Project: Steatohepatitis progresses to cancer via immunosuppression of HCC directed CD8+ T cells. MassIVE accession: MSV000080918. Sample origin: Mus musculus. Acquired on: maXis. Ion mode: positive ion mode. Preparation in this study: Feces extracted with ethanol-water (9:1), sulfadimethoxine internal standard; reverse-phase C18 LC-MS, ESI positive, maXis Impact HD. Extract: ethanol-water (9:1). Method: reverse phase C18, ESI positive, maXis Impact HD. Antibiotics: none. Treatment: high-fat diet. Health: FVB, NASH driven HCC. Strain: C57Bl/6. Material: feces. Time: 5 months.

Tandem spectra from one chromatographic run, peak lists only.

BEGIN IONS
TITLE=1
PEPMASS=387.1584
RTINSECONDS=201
86.0981 7
102.0375 5
107.0525 8
120.1217 5
121.0896 10
123.0382 6
126.0926 11
134.0987 5
137.0645 6
137.0947 7
143.1087 5
149.0913 8
151.1104 5
166.0775 6
180.0997 100
181.1006 18
191.0699 5
201.1351 6
207.0294 6
213.1317 7
225.1850 6
231.1337 6
263.1148 5
268.1804 6
300.1775 5
305.1837 17
306.2128 7
327.1312 6
336.1119 7
339.0376 6
350.1623 8
371.2044 6
373.0913 6
385.1521 5
385.1867 12
385.2221 17
END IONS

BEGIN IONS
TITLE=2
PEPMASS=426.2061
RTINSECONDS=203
95.0864 6
131.0532 6
138.0897 12
147.0406 10
149.1008 7
157.0997 8
159.0576 6
159.1160 7
180.0998 100
181.1031 12
187.1494 7
191.0656 7
209.0229 7
209.1563 6
225.1109 8
241.2033 8
263.1384 7
271.0248 10
285.1263 6
305.1278 12
305.1884 55
306.1815 10
313.1747 12
317.1401 7
340.2024 7
350.1777 8
353.2455 14
360.9608 7
371.2171 9
383.2014 7
387.1108 7
411.1335 7
419.9255 7
422.3744 9
424.1946 19
424.2543 14
END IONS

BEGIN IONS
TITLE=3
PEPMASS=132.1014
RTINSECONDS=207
86.0969 100
104.0098 6
112.0295 11
113.9669 15
132.0990 56
END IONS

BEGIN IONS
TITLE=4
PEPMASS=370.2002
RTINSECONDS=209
106.9432 14
130.0227 21
132.1060 32
135.0444 14
137.0578 14
157.0981 20
163.1176 21
175.1105 15
177.1106 21
179.0340 54
187.1438 17
190.1240 15
206.1162 20
207.0248 71
209.0404 45
221.1031 15
235.1458 16
251.1107 22
253.1924 22
269.1927 21
271.1609 25
294.1273 21
298.1506 15
301.0848 18
303.1336 16
310.1005 15
325.0724 16
325.1458 21
331.1875 18
340.1349 16
350.1365 16
351.1811 34
353.1873 16
360.2310 18
368.1507 100
370.1963 78
END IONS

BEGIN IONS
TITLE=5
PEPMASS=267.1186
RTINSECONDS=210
120.0934 3
125.0715 3
142.9975 4
168.0719 4
169.0560 4
187.1469 4
195.1153 4
201.1642 3
202.0752 4
204.0962 4
205.0986 4
215.0434 7
215.2666 3
216.1004 3
216.1254 4
224.0310 6
224.1237 4
225.0910 4
233.0605 3
233.1405 4
236.0959 4
238.0084 4
244.1132 5
245.1509 6
246.1468 5
247.1268 4
248.1026 3
248.1516 4
249.0910 5
252.0795 4
257.1020 5
260.0890 4
267.1191 100
END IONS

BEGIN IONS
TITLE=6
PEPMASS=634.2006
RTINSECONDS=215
86.0971 4
500.2153 8
518.2260 6
520.2684 4
534.2193 21
535.2257 6
536.1772 4
536.2343 100
537.2358 18
538.2371 12
552.2280 4
554.2453 8
555.2512 4
618.2347 4
632.1986 3
END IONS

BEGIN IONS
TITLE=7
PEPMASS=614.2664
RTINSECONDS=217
126.0222 10
145.1032 7
148.0029 33
199.1484 14
208.0632 9
209.1352 9
213.1653 12
227.1407 20
229.1580 7
319.2414 14
337.2499 38
338.2579 8
359.2443 5
393.2400 14
395.2520 18
462.2646 100
463.2714 22
464.2672 15
478.2567 7
480.2762 34
481.2796 10
484.2495 29
498.2858 52
499.2882 20
500.2115 11
502.2575 23
516.2975 13
518.2324 12
520.2688 71
521.2718 9
533.3295 23
534.2183 7
536.2216 7
536.2532 12
538.2818 13
596.2542 12
END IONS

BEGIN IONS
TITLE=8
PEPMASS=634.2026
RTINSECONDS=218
500.2123 9
501.2164 4
518.2225 11
534.2197 10
535.2200 5
536.2349 100
537.2368 26
538.2311 8
554.2435 8
555.2501 4
END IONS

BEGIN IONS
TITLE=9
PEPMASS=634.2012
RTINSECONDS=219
500.2117 8
501.2210 4
518.2265 7
534.2124 4
536.2344 100
537.2352 24
538.2336 7
554.2426 10
END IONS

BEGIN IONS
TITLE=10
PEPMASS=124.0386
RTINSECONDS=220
122.9122 12
123.1178 18
123.8972 3
124.0144 6
124.0389 100
124.0858 14
END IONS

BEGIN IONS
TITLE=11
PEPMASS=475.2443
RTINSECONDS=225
84.0472 6
120.0327 7
130.0478 11
131.0831 8
144.0313 6
164.0337 12
167.0987 6
179.0675 6
180.0876 8
180.1074 9
186.0743 7
200.0685 7
212.0891 9
212.1069 9
238.1289 8
247.1465 7
255.1434 6
287.1528 6
293.0248 6
297.1168 6
301.2167 5
311.1577 6
343.1273 10
376.2112 5
421.2205 6
433.2305 7
439.3182 7
455.3194 7
456.2425 8
457.3020 7
458.3408 7
459.1568 6
472.2597 8
473.2556 11
473.2890 14
475.2447 100
END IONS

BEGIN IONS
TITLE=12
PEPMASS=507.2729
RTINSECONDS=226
97.0654 1
117.0653 1
119.0833 2
125.0961 1
126.0209 3
131.9532 1
133.1028 1
137.0943 1
144.1017 1
147.1186 1
162.1139 1
175.1104 1
175.1468 2
185.1284 1
193.1574 1
203.1402 2
221.1520 6
272.1327 1
273.1277 1
274.1443 2
305.1792 1
307.1870 1
315.1572 1
328.1569 2
339.2030 1
346.1620 1
366.2216 1
381.2769 2
382.2594 12
383.2610 4
489.2629 1
504.2613 2
505.2068 1
505.2683 4
505.3419 1
507.2721 100
END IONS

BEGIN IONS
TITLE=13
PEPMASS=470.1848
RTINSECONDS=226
84.0441 23
130.0480 81
143.0838 19
152.0673 15
166.0869 24
170.1262 17
178.0904 27
183.1176 37
185.1312 20
203.1405 35
211.1106 20
211.1506 16
212.1267 18
213.1380 16
215.0861 15
229.1199 58
247.1304 45
279.1040 18
286.1617 17
287.1110 21
322.1416 53
326.1229 19
343.1599 31
344.1688 71
345.1771 47
346.1516 25
364.1536 19
368.1562 15
382.1677 48
392.1430 20
410.1664 67
411.1552 17
428.1772 49
429.1959 17
468.2458 33
470.1870 100
END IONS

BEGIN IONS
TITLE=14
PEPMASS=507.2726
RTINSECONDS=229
119.0831 5
121.1048 2
126.0216 4
136.0762 2
138.0970 1
149.1426 2
153.1325 2
166.0728 1
168.1026 3
169.1002 2
173.1297 3
175.1502 2
185.1315 6
202.1192 2
203.1386 3
220.1695 2
221.1529 14
239.1712 2
261.0689 2
273.1375 4
274.1412 3
290.1745 1
323.1890 3
346.1702 3
347.1648 2
381.1958 2
381.2680 4
382.2552 22
383.2624 6
428.2339 1
457.2655 2
489.2532 1
504.2608 2
505.2704 3
505.3401 2
507.2723 100
END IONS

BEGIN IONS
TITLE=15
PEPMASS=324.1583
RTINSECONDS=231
95.0505 7
99.0795 6
111.0823 10
131.0857 14
135.0551 7
135.1182 12
139.0443 8
141.9966 6
160.1196 10
181.1552 9
195.0977 15
207.1030 13
213.1234 6
218.0667 9
221.0956 15
221.1388 10
233.1531 7
237.0896 13
248.0139 8
248.0835 7
259.1703 13
271.1690 6
271.2225 7
272.2115 8
273.2022 6
276.1962 7
278.1438 9
279.1002 34
279.1577 8
289.2167 8
294.1850 12
306.2011 10
307.1866 7
309.2020 6
322.2104 16
324.1581 100
END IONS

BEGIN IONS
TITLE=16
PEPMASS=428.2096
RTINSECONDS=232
75.0278 5
79.0555 6
100.0218 17
120.0793 6
122.0596 5
133.1018 5
146.0268 100
180.1016 7
193.1534 6
207.0686 6
207.0852 7
229.1513 6
243.1422 6
247.1144 7
251.1299 8
252.1301 6
261.1444 9
262.1638 10
263.1743 7
269.1725 5
276.2387 7
279.1334 6
289.0939 10
294.0876 5
306.1287 6
313.1641 5
314.1740 7
350.1165 6
384.2842 5
389.2757 5
408.1092 6
408.2690 7
413.2176 9
414.2446 7
426.2898 7
428.2054 37
END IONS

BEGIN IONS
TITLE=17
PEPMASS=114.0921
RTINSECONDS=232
90.9472 15
100.9406 9
108.9565 7
114.0928 100
END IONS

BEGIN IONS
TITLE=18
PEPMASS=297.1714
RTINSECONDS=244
83.0869 44
110.0630 14
117.0618 12
124.0753 28
125.0836 15
126.0904 83
131.0921 14
137.0564 9
149.0938 9
153.0650 12
164.0704 23
171.1117 18
189.1114 13
201.0917 9
208.0632 11
217.0202 10
234.1733 15
237.9979 10
238.0910 9
238.1368 10
240.0692 11
251.1759 15
253.1957 11
263.1942 9
267.1501 19
270.0785 12
271.1468 22
276.2673 12
279.0661 12
279.0927 24
279.1542 10
281.1816 9
285.1578 14
286.1599 13
295.2228 9
297.1744 100
END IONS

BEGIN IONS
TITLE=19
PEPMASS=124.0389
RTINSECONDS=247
78.0346 8
124.0401 100
END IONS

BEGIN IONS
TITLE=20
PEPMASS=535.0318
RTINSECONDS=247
137.0609 8
144.0883 12
158.1163 21
163.0060 8
174.1342 14
177.1214 11
180.1022 11
181.1023 15
183.9491 17
188.0710 32
197.1300 10
225.1136 9
227.1436 9
289.2093 10
301.9774 16
302.9862 89
303.9889 13
319.9882 12
348.9742 70
421.1278 9
429.2291 11
454.2613 9
463.1511 8
473.3201 11
483.2744 14
491.1603 8
496.2557 9
498.2849 10
501.3484 11
512.2467 10
520.3361 8
532.2676 15
532.3167 10
533.0606 12
533.2861 26
535.0352 100
END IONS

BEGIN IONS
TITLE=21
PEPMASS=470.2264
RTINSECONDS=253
98.0964 4
139.0480 4
149.0335 5
157.1056 9
186.0349 4
191.1101 6
215.1031 4
215.1520 4
265.1408 4
266.1121 4
281.1251 5
283.1640 6
285.1185 6
296.1646 4
299.1830 5
317.1526 5
318.1489 4
337.2130 8
340.1260 5
345.1433 100
346.1489 17
347.1543 4
351.2021 4
364.6940 6
368.1783 6
420.6780 4
453.2935 4
453.3359 4
454.1482 4
454.2280 7
455.3125 7
467.2480 6
467.2762 9
468.2261 13
468.3085 9
470.2298 61
END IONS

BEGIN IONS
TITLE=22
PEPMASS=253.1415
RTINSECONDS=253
83.0889 3
137.0590 100
138.0614 7
139.0643 6
146.0493 4
152.1028 3
154.0532 3
157.1037 4
167.0726 3
167.0936 3
171.1160 3
173.0946 4
175.1460 4
175.9935 4
178.0785 3
191.0387 3
194.0807 3
217.1218 6
221.0889 3
223.1119 10
223.1488 3
225.1789 3
231.1482 3
232.1232 8
235.0365 4
235.1309 79
236.1378 6
240.8701 5
241.1240 13
243.1107 4
243.1941 3
249.0817 3
250.1333 32
253.1381 57
END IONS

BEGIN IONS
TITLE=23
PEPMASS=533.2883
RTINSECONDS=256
119.0846 2
126.0208 3
130.0470 2
131.0858 3
135.1148 1
145.0992 2
147.0814 1
148.1238 1
161.0929 1
187.1152 1
201.1628 2
213.1232 3
247.1681 5
331.1903 1
387.2511 2
405.1274 1
407.2960 1
408.2716 12
409.2746 4
470.2430 1
474.2141 1
494.2518 2
496.2731 2
507.2460 1
509.2394 2
512.2355 1
513.2610 3
513.3035 1
514.2767 1
515.2861 1
516.2656 2
530.3425 2
531.2629 3
531.3179 4
531.3560 3
533.2881 100
END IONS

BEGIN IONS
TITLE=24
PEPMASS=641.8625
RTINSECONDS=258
86.0984 16
101.0686 20
130.0654 31
132.0793 16
157.0940 23
159.0902 94
160.0925 16
187.0847 32
231.1731 54
242.1135 18
256.1247 19
270.1151 19
296.1571 24
297.1552 45
313.1879 18
329.1861 21
344.1745 21
384.1829 100
387.1421 15
403.2435 15
462.2556 18
468.2520 16
469.2699 16
470.2823 18
497.2662 72
526.7747 56
542.2569 31
545.3014 18
576.3157 81
576.8170 94
577.3007 18
593.3216 25
610.3491 24
611.3527 33
632.8527 15
639.3741 28
END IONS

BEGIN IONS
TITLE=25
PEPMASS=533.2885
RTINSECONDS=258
85.0289 4
121.0653 7
121.0985 4
131.0858 3
145.0993 4
147.1154 5
191.0329 5
192.0808 3
197.1231 4
211.1490 8
237.1671 5
247.1709 8
249.1763 3
255.1522 4
286.1309 4
307.1744 3
321.2011 3
335.2107 3
354.1772 3
370.2115 3
372.1869 4
405.1558 3
408.2739 19
424.1786 3
448.7306 3
450.3315 3
483.2989 3
485.3006 3
514.2318 3
515.2682 3
515.3079 6
517.3193 3
519.3707 5
531.2220 5
531.2943 8
533.2889 100
END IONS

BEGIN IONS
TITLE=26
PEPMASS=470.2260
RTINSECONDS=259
99.0834 7
119.0896 10
135.1094 7
159.1022 6
180.1004 10
185.1306 6
187.1424 11
197.0803 10
209.1265 8
214.0983 6
219.1668 6
225.1654 7
229.1576 10
230.9904 8
235.1207 6
282.1149 6
287.1357 6
291.1884 8
300.1962 6
311.2261 9
317.1431 10
345.1427 100
346.1445 15
347.1664 6
351.1835 8
381.1689 6
431.2900 6
433.2159 7
434.2216 7
449.2579 6
452.1904 7
454.3382 6
468.2053 8
468.2617 16
468.3066 12
470.2292 55
END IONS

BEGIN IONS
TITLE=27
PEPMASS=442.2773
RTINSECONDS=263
79.0560 4
85.0337 6
109.1045 5
121.1011 8
131.0872 6
135.1130 6
144.1031 6
157.0990 7
165.1294 5
175.1187 4
175.1478 6
185.1301 7
191.1031 7
217.1161 4
219.1708 5
221.1521 10
224.9090 6
235.0863 5
243.0193 5
251.1501 5
251.1785 4
257.1091 5
298.1364 4
311.1901 6
324.2267 4
351.2399 4
355.2717 4
364.2312 4
387.2463 5
424.1644 7
426.2530 5
429.7266 6
432.1706 4
440.2281 13
440.3011 10
442.2768 100
END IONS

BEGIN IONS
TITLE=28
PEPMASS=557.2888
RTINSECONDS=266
126.0222 6
133.0994 6
144.1000 11
145.1022 9
161.0966 4
162.1058 3
169.1019 3
173.1208 3
180.1012 4
183.1163 3
185.1321 3
187.1105 5
207.1225 3
227.1439 3
253.1568 5
267.1711 3
289.1397 32
290.1461 6
298.1071 4
301.3177 3
330.1642 3
431.2832 4
432.2718 12
433.2789 4
435.2484 4
455.2831 3
462.3193 3
477.3134 3
518.2269 3
518.2855 3
552.3433 3
554.2593 4
554.2929 5
555.2178 3
555.2758 5
557.2868 100
END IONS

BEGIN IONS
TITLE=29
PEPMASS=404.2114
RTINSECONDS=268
119.0868 7
121.0998 7
130.0484 8
132.0859 6
145.1001 14
147.1166 10
155.0859 7
159.1179 11
173.1275 6
183.1180 6
187.1080 7
197.1292 10
199.1065 9
199.1474 24
211.1518 8
213.1626 22
215.1795 7
223.1670 9
225.1262 8
225.1625 6
227.1420 12
231.1759 7
253.1478 8
257.1856 9
307.2397 7
325.2549 21
335.2322 15
343.2537 7
353.2470 42
354.2504 8
367.2260 9
369.2369 11
371.2570 100
385.2399 6
387.2518 14
389.2666 62
END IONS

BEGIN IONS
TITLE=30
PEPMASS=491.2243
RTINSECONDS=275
79.0558 6
88.0413 23
120.0140 7
126.0244 9
131.0838 6
135.0810 7
161.1307 6
163.1504 7
170.1172 6
176.1482 7
185.1203 7
201.1681 9
215.1816 8
231.1364 6
259.0832 7
318.2743 6
328.2541 6
337.2437 11
353.2503 8
354.2483 7
355.2565 9
356.2564 6
371.2606 13
372.2599 24
373.1980 6
373.2715 9
402.1764 21
403.1740 6
417.1350 6
447.2770 7
455.3102 12
476.3013 7
488.3181 12
489.2650 16
489.3438 10
491.2263 100
END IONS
